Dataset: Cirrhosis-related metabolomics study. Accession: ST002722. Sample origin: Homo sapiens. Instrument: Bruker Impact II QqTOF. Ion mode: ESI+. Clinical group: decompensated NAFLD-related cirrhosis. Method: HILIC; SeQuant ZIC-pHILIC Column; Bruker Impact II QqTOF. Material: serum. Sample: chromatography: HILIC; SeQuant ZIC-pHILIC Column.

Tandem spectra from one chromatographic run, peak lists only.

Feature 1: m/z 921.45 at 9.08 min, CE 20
ms2 = {921.44: 10000, 116.08: 4526}

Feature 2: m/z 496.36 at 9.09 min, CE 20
ms2 = {496.35: 10000, 184.08: 4548, 104.11: 4463, 478.34: 621, 185.08: 456, 86.10: 377, 116.08: 372, 313.28: 314}

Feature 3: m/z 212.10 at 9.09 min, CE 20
ms2 = {212.10: 10000, 90.10: 2042, 123.02: 2035, 72.08: 1560, 168.08: 765, 88.08: 552, 73.09: 160}

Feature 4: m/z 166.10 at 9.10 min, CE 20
ms2 = {120.09: 10000, 103.06: 2607, 121.09: 815, 93.07: 360, 79.06: 338, 107.05: 295, 91.06: 234, 131.05: 233}

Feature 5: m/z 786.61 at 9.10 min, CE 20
ms2 = {184.08: 10000, 786.61: 9209, 784.60: 5015, 166.09: 3240, 698.80: 1472, 185.08: 860, 783.59: 788, 699.30: 676, 786.33: 649, 120.09: 625, 177.09: 460}

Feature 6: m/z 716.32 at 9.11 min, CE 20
ms2 = {698.80: 10000, 699.30: 7529, 177.09: 7056, 120.09: 4314, 699.80: 3391, 324.16: 2175, 184.08: 1149, 654.27: 1088, 700.30: 1035, 654.77: 887, 611.26: 749, 497.21: 721}

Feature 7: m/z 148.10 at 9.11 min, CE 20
ms2 = {74.03: 10000, 103.06: 2179}

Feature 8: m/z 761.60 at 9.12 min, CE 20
ms2 = {116.08: 10000, 184.08: 5952, 759.58: 3911, 758.58: 2454, 761.60: 1749, 117.08: 471, 185.08: 403, 70.07: 275}

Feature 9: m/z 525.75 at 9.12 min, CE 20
ms2 = {104.11: 10000, 184.08: 9585, 525.38: 6779, 116.08: 4674, 523.37: 2170}

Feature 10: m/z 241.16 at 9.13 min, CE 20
ms2 = {241.16: 10000}

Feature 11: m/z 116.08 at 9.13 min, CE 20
ms2 = {70.07: 10000, 116.08: 1095, 71.07: 490}

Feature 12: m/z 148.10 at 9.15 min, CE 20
ms2 = {74.03: 10000, 103.06: 700, 104.06: 605, 102.06: 474}

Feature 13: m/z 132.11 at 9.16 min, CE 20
ms2 = {86.10: 10000, 103.06: 1187, 87.10: 811}

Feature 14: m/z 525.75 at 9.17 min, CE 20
ms2 = {104.11: 10000, 184.08: 9243, 525.38: 8092, 116.08: 2305, 523.37: 1524}

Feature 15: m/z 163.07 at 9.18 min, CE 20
ms2 = {120.09: 10000, 103.06: 2690, 93.07: 426, 91.06: 345, 79.06: 319, 107.05: 257, 131.05: 209}

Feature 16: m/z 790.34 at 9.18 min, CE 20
ms2 = {166.09: 10000, 787.61: 6797, 184.08: 5469, 788.62: 5103, 698.80: 3511, 177.09: 1888, 120.09: 1798, 699.29: 1692, 699.81: 1139, 167.09: 1095, 185.08: 960}

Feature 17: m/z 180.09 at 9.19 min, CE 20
ms2 = {85.03: 10000}

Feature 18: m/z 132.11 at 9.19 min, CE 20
ms2 = {86.10: 10000, 87.10: 567, 84.08: 505}

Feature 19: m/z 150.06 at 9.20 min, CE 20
ms2 = {74.03: 10000, 104.06: 6064, 133.04: 3008, 102.06: 2238, 87.03: 1124, 74.06: 716, 150.06: 671, 105.06: 429, 84.05: 397, 75.03: 382, 103.06: 361, 85.03: 272}

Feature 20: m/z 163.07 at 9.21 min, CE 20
ms2 = {120.09: 10000, 103.06: 2620, 93.07: 412, 79.06: 348, 91.06: 320, 131.05: 294, 107.05: 265}

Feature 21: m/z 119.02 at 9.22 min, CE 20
ms2 = {103.06: 10000, 71.07: 7378, 77.04: 2773, 91.06: 2700, 105.05: 2661, 70.07: 2440, 77.01: 2406, 73.03: 1940, 95.05: 1327, 93.07: 1250, 74.99: 1169}

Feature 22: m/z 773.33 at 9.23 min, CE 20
ms2 = {698.80: 10000, 132.11: 8062, 699.30: 7505, 177.09: 6807, 150.06: 6406, 699.80: 4910, 324.16: 2727, 130.09: 1958, 184.08: 1858, 120.09: 1754, 764.34: 1530, 654.27: 1500, 86.10: 1288, 764.85: 1237, 700.30: 1194, 611.26: 941, 610.76: 927, 654.78: 898, 382.18: 854, 773.61: 759}

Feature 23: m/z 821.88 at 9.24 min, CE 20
ms2 = {116.08: 10000, 130.09: 1689}

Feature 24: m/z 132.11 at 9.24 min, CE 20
ms2 = {86.10: 10000, 84.08: 793, 87.10: 654}

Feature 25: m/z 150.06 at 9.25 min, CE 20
ms2 = {104.06: 10000, 74.03: 4800, 133.04: 4639, 102.06: 3313, 87.03: 1469, 74.06: 1262, 84.05: 817, 150.06: 788, 106.05: 556, 85.03: 379, 105.06: 372, 135.03: 254, 103.06: 247, 105.04: 234, 75.03: 232}

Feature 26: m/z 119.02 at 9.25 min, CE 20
ms2 = {103.06: 10000, 71.07: 8909, 77.01: 6161, 73.03: 4837, 74.99: 3789, 70.07: 3483, 119.02: 3270, 105.05: 3219, 77.04: 3052, 91.06: 3026, 93.07: 2004}

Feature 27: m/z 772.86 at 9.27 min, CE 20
ms2 = {698.80: 10000, 132.11: 7832, 699.30: 6406, 177.09: 4731, 150.06: 4443, 699.80: 3186, 130.09: 2761, 764.35: 1409, 120.09: 1362, 184.08: 1262, 324.16: 1248, 654.27: 1246, 772.60: 1244, 764.85: 1233, 86.10: 1057, 611.26: 974, 654.78: 939, 700.30: 861, 610.75: 834}

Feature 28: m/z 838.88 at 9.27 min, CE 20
ms2 = {150.06: 10000, 698.80: 2822, 130.09: 2629, 132.11: 2089, 699.30: 1573, 177.09: 1445, 699.80: 1167, 151.07: 817, 764.34: 817, 148.10: 721, 764.85: 651, 133.04: 581, 654.28: 529, 324.16: 511, 765.35: 496, 116.07: 412, 773.83: 406, 836.63: 385, 773.32: 383, 104.06: 375, 152.06: 348}

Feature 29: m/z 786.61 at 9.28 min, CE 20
ms2 = {184.08: 10000, 786.61: 9575, 784.60: 6123, 783.59: 775, 185.08: 653, 786.34: 651, 150.06: 255}

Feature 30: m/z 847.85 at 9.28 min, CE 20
ms2 = {150.06: 10000, 166.09: 2979, 699.30: 1952, 698.80: 1639, 148.10: 1277, 130.09: 1238}

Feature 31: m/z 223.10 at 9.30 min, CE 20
ms2 = {97.03: 10000, 144.07: 7695, 85.03: 6528}

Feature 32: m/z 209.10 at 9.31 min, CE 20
ms2 = {94.07: 10000, 146.07: 8120, 120.05: 6680, 72.08: 5947, 118.07: 5874, 136.08: 5425, 90.10: 5308, 123.02: 4988, 74.03: 4045, 192.07: 3313, 168.08: 2527, 174.06: 2047, 150.06: 1984, 88.08: 1614, 132.05: 1604, 91.06: 1426, 104.06: 1349, 147.07: 1180, 99.01: 1085}

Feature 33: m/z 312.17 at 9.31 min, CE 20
ms2 = {132.11: 10000, 86.10: 6045, 130.09: 3152, 133.11: 650, 84.09: 299, 87.10: 289, 131.09: 237}

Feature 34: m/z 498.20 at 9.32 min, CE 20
ms2 = {496.35: 10000, 184.08: 5254, 104.11: 4690, 130.09: 4202, 132.11: 1204, 478.34: 714, 498.35: 620, 86.10: 511, 131.09: 381, 185.08: 372}

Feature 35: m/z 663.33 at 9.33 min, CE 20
ms2 = {132.11: 10000, 86.10: 2651, 133.11: 803, 130.09: 777, 597.78: 760}

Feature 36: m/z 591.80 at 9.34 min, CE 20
ms2 = {132.11: 10000, 591.80: 4551}

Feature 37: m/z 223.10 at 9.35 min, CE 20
ms2 = {144.07: 10000, 85.03: 8496, 97.03: 6768, 103.05: 4065, 162.08: 2307, 127.04: 2155, 126.06: 2043, 127.05: 1786, 84.05: 1597, 98.06: 1427, 114.06: 1420, 152.04: 1343, 96.05: 1294, 109.03: 1230, 120.09: 1180, 103.04: 912, 72.05: 770, 145.06: 733, 145.07: 706, 69.04: 703}

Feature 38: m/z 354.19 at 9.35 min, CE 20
ms2 = {130.09: 10000, 223.10: 3945, 132.11: 1456, 144.07: 1009, 103.06: 866, 86.10: 805, 131.10: 786, 84.08: 682, 85.03: 465, 97.03: 443, 162.08: 414, 205.09: 374, 224.10: 252, 157.07: 223, 180.09: 215}

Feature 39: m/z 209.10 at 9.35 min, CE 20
ms2 = {94.07: 10000, 146.07: 7979, 120.05: 5718, 136.08: 5449, 118.07: 5283, 74.03: 3457, 192.07: 2959, 123.02: 2378, 90.10: 2177, 174.06: 2135, 150.06: 2031, 72.08: 1743, 132.05: 1541, 99.01: 1235, 147.07: 1066, 91.06: 1029, 168.07: 887, 104.06: 839, 163.09: 605, 95.07: 584, 164.08: 556}

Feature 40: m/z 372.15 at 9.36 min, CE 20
ms2 = {150.06: 10000, 223.10: 4805, 133.04: 2067, 85.03: 1705, 104.06: 1458, 144.07: 1019, 370.30: 872, 130.09: 772, 132.11: 762, 103.05: 758, 148.10: 704, 372.32: 616, 151.07: 585, 162.08: 543}

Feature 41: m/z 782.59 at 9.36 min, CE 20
ms2 = {184.08: 10000, 782.58: 5166, 150.06: 648, 185.08: 461, 780.57: 352}

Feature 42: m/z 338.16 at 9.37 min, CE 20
ms2 = {116.08: 10000, 212.10: 2839, 130.09: 1098, 70.07: 952, 132.11: 914, 209.10: 449, 192.07: 406, 117.08: 357}

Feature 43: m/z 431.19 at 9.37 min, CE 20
ms2 = {209.10: 10000, 192.07: 4666, 94.07: 2389, 212.10: 2190, 136.08: 1074, 210.10: 1047, 132.11: 507, 223.10: 503, 163.09: 474}

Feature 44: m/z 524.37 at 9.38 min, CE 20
ms2 = {524.38: 10000, 184.08: 4954, 104.11: 4165, 522.37: 2158}

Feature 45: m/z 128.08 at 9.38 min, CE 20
ms2 = {84.08: 10000, 86.10: 1677, 85.09: 370}

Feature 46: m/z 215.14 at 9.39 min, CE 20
ms2 = {72.08: 10000, 213.10: 1783}

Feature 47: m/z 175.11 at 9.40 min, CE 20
ms2 = {70.07: 10000, 112.08: 5967, 116.08: 1327, 86.10: 881, 118.09: 454, 71.07: 453, 175.11: 422, 129.11: 305, 132.11: 269, 113.08: 261}

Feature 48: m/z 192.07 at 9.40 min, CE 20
ms2 = {86.10: 10000, 132.11: 3521, 146.07: 1512, 87.10: 630}

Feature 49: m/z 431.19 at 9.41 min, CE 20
ms2 = {209.10: 10000, 192.07: 4260, 94.07: 2625, 210.10: 1288, 212.10: 1041, 136.08: 950, 163.09: 801, 193.07: 635, 223.10: 414, 132.11: 331, 174.06: 320, 146.07: 317}

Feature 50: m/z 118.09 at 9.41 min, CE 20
ms2 = {72.08: 10000, 70.07: 1329, 118.09: 1260, 73.09: 441, 71.07: 247}

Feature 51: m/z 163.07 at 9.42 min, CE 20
ms2 = {120.09: 10000, 103.06: 3066, 84.05: 1569}

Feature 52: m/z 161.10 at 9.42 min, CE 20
ms2 = {84.05: 10000}

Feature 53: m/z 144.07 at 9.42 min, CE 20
ms2 = {85.03: 10000}

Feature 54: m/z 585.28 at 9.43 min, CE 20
ms2 = {585.28: 10000, 568.25: 1523, 285.13: 1316, 299.15: 1058, 569.26: 824, 175.11: 425, 287.15: 384, 300.15: 250, 583.26: 233, 286.13: 215, 301.16: 203, 570.26: 168}

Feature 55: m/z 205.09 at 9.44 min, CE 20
ms2 = {188.08: 10000, 146.07: 8843, 118.07: 6138, 144.09: 3015, 132.09: 2427, 143.08: 1736, 147.07: 1527, 170.07: 1492, 142.07: 1453, 159.10: 1350, 189.08: 1216, 94.07: 1048, 115.06: 777}

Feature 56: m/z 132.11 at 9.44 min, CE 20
ms2 = {86.10: 10000, 69.07: 1691, 87.10: 860}

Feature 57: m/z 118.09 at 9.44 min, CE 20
ms2 = {72.08: 10000, 73.09: 443, 118.09: 209}

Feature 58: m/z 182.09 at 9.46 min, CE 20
ms2 = {136.08: 10000, 91.06: 7222, 123.05: 5376, 119.05: 4092, 95.05: 2910, 165.06: 2710, 147.05: 1328, 137.08: 706, 107.05: 544, 92.06: 520, 124.05: 386, 166.06: 378, 103.06: 319, 120.06: 291, 182.09: 280, 96.06: 271, 105.05: 250, 77.04: 246, 118.07: 224, 136.05: 216, 109.07: 213}

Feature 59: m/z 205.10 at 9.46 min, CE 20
ms2 = {188.08: 10000, 146.07: 9995, 118.07: 7681, 144.09: 3098, 132.09: 2352, 143.08: 1858, 159.10: 1637, 147.07: 1357, 142.07: 1249, 189.08: 1213, 170.07: 1113, 130.07: 1049, 115.06: 811, 119.07: 690, 117.06: 656, 117.07: 649, 74.03: 602, 91.06: 403, 145.09: 325, 133.09: 247, 160.08: 203}

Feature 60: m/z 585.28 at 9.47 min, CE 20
ms2 = {585.28: 10000, 568.25: 1670, 299.15: 1251, 285.13: 1138, 569.25: 649, 287.14: 262, 300.15: 256, 583.27: 196, 286.13: 181, 282.12: 149, 301.16: 142, 570.26: 127, 550.24: 92, 118.09: 76}

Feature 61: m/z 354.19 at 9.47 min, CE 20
ms2 = {223.10: 10000, 132.11: 5840, 86.10: 3667, 85.03: 3630, 144.07: 3235, 103.06: 2737, 130.09: 1520, 134.09: 943, 175.11: 838, 162.08: 789, 224.10: 746, 97.03: 721, 127.05: 670}

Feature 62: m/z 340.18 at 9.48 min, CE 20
ms2 = {85.03: 10000, 223.10: 3052, 118.09: 1768, 144.07: 1196, 340.26: 971, 212.10: 842, 103.06: 796, 72.08: 774, 283.20: 684, 97.03: 442, 144.11: 365, 338.24: 339, 162.08: 312, 224.10: 304, 116.08: 301, 126.06: 284, 83.09: 273, 86.04: 269, 180.09: 243, 97.11: 239, 81.07: 233, 127.05: 228}

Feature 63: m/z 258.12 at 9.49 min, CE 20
ms2 = {104.11: 10000, 125.00: 3406, 258.12: 2708, 86.10: 1930, 184.08: 1434, 105.11: 535, 85.03: 358, 166.07: 337, 98.99: 253}
